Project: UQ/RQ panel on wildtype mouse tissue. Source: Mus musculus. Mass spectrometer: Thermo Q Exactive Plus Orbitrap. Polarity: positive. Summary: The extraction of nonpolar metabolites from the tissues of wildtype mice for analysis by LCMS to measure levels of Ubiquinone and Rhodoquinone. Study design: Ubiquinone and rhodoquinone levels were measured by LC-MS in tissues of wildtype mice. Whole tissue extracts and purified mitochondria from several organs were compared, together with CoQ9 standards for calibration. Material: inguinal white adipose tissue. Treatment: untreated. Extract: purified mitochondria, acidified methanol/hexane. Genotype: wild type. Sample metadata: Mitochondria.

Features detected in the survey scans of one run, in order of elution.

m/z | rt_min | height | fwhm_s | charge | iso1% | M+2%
762.600 | 0.73 | 1.5e4 | 4 | - | - | -
833.426 | 0.75 | 1.2e4 | 3 | - | - | -
900.749 | 0.76 | 1.5e4 | 1 | - | - | -
812.509 | 0.78 | 1.5e4 | 7 | - | - | -
762.594 | 0.79 | 1.4e4 | 3 | - | - | -
762.604 | 0.79 | 1.3e4 | 3 | - | - | -
815.700 | 0.81 | 1.4e4 | 16 | - | - | -
660.492 | 0.81 | 1.3e4 | 2 | - | - | -
884.595 | 0.83 | 1.3e4 | 2 | - | - | -
787.603 | 0.84 | 1.3e4 | 10 | - | - | -
616.465 | 0.84 | 1.8e4 | 3 | 1 | 41 | -
840.569 | 0.85 | 2.7e4 | 2 | 1 | 55 | 16
837.539 | 0.86 | 1.3e4 | 7 | - | - | -
678.477 | 0.86 | 1.5e4 | 2 | - | - | -
836.536 | 0.88 | 2.6e4 | 28 | - | - | -
900.745 | 0.88 | 1.6e4 | 25 | - | - | -
688.567 | 0.88 | 1.6e4 | 2 | 1 | 49 | -
789.469 | 0.89 | 3.6e4 | 2 | - | - | -
790.579 | 0.89 | 2.3e4 | 1 | - | - | -
624.445 | 0.89 | 1.8e4 | 2 | 2 | 46 | -
602.432 | 0.90 | 1.7e4 | 2 | 2 | 62 | -
812.510 | 0.90 | 1.7e4 | 15 | - | - | -
908.655 | 0.91 | 2.0e4 | 2 | 1 | 41 | -
864.629 | 0.93 | 5.3e4 | 2 | 1 | 58 | 19
837.541 | 0.93 | 1.3e4 | 6 | - | - | -
665.466 | 0.94 | 5.9e4 | 2 | 1 | 21 | -
702.517 | 0.94 | 1.3e4 | 1 | - | - | -
787.609 | 0.94 | 1.4e4 | 4 | - | - | -
697.491 | 0.95 | 1.4e4 | 2 | 2 | 54 | -
759.572 | 0.97 | 1.5e4 | 33 | - | - | -
675.480 | 0.97 | 1.6e4 | 2 | 2 | 78 | -
902.758 | 0.98 | 1.3e4 | 54 | - | - | -
766.544 | 0.99 | 3.5e4 | 9 | 1 | 50 | -
653.465 | 0.99 | 1.7e4 | 2 | 2 | 75 | -
614.482 | 0.99 | 1.3e4 | 5 | - | - | -
631.452 | 1.01 | 2.4e4 | 2 | 2 | 54 | -
722.504 | 1.02 | 3.0e4 | 6 | 1 | 50 | -
810.585 | 1.02 | 1.3e4 | 15 | - | - | -
690.528 | 1.02 | 4.0e4 | 3 | - | - | -
609.440 | 1.02 | 2.5e4 | 2 | - | - | -
609.940 | 1.03 | 1.8e4 | 2 | 2 | 52 | -
922.668 | 1.04 | 2.0e4 | 2 | - | - | -
678.480 | 1.05 | 3.3e4 | 5 | 1 | 47 | -
791.563 | 1.05 | 1.5e4 | 27 | - | - | -
878.642 | 1.06 | 5.2e4 | 2 | 1 | 54 | 18
768.556 | 1.06 | 1.5e4 | 5 | - | - | -
627.451 | 1.06 | 1.3e4 | 2 | - | - | -
618.350 | 1.06 | 1.3e4 | 2 | - | - | -
623.305 | 1.07 | 1.3e4 | 2 | - | - | -
873.717 | 1.07 | 1.3e4 | 9 | - | - | -
836.551 | 1.07 | 2.0e4 | 2 | - | - | -
704.503 | 1.08 | 1.5e4 | 2 | 2 | 64 | -
634.454 | 1.08 | 3.7e4 | 6 | - | - | -
605.424 | 1.09 | 1.6e4 | 3 | 1 | 44 | -
635.459 | 1.09 | 1.8e4 | 5 | 1 | 19 | -
787.597 | 1.09 | 1.4e4 | 2 | - | - | -
704.498 | 1.09 | 1.3e4 | 1 | - | - | -
792.559 | 1.10 | 3.7e4 | 20 | - | - | -
682.487 | 1.11 | 1.6e4 | 3 | 2 | 89 | -
873.718 | 1.11 | 1.3e4 | 5 | - | - | -
660.478 | 1.13 | 2.2e4 | 3 | 2 | 63 | -
812.511 | 1.13 | 1.7e4 | 7 | - | - | -
812.519 | 1.13 | 1.7e4 | 2 | - | - | -
672.525 | 1.14 | 1.4e4 | 18 | - | - | -
638.960 | 1.15 | 1.5e4 | 3 | - | - | -
759.571 | 1.15 | 1.4e4 | 7 | - | - | -
834.236 | 1.15 | 1.5e4 | 1 | - | - | -
638.461 | 1.16 | 2.2e4 | 3 | 1 | 28 | -
616.448 | 1.18 | 2.9e4 | 2 | 2 | 66 | -
722.509 | 1.18 | 1.3e4 | 3 | - | - | -
936.687 | 1.18 | 3.1e4 | 2 | 1 | 60 | -
768.564 | 1.18 | 1.5e4 | 2 | - | - | -
837.539 | 1.18 | 1.3e4 | 2 | - | - | -
894.667 | 1.20 | 1.6e4 | 3 | 1 | 36 | -
755.534 | 1.21 | 1.6e4 | 3 | 2 | 89 | -
734.021 | 1.23 | 1.5e4 | 2 | - | - | -
787.594 | 1.23 | 1.3e4 | 1 | - | - | -
733.520 | 1.24 | 1.9e4 | 3 | - | - | -
806.571 | 1.25 | 1.5e4 | 39 | - | - | -
712.007 | 1.25 | 1.4e4 | 3 | 2 | 51 | -
812.510 | 1.25 | 1.7e4 | 8 | - | - | -
711.507 | 1.26 | 2.1e4 | 2 | - | - | -
837.544 | 1.26 | 1.4e4 | 12 | - | - | -
929.777 | 1.27 | 1.7e4 | 108 | - | - | -
810.583 | 1.28 | 1.4e4 | 3 | - | - | -
689.494 | 1.29 | 2.5e4 | 3 | 2 | 55 | -
787.595 | 1.29 | 1.4e4 | 5 | - | - | -
667.480 | 1.31 | 2.5e4 | 3 | 1 | 38 | -
667.981 | 1.31 | 2.0e4 | 3 | - | - | -
645.467 | 1.34 | 3.1e4 | 3 | 2 | 67 | -
642.518 | 1.35 | 1.5e4 | 4 | 1 | 43 | -
623.453 | 1.37 | 3.1e4 | 3 | 2 | 67 | -
950.700 | 1.37 | 3.0e4 | 3 | 1 | 54 | -
900.745 | 1.37 | 1.9e4 | 74 | - | - | -
752.525 | 1.39 | 1.3e4 | 9 | 1 | 48 | -
601.439 | 1.41 | 3.5e4 | 2 | 2 | 54 | -
793.561 | 1.41 | 2.4e4 | 57 | - | - | -
636.451 | 1.41 | 1.6e4 | 3 | - | - | -
759.573 | 1.41 | 1.5e4 | 14 | - | - | -
627.538 | 1.42 | 1.5e4 | 34 | - | - | -
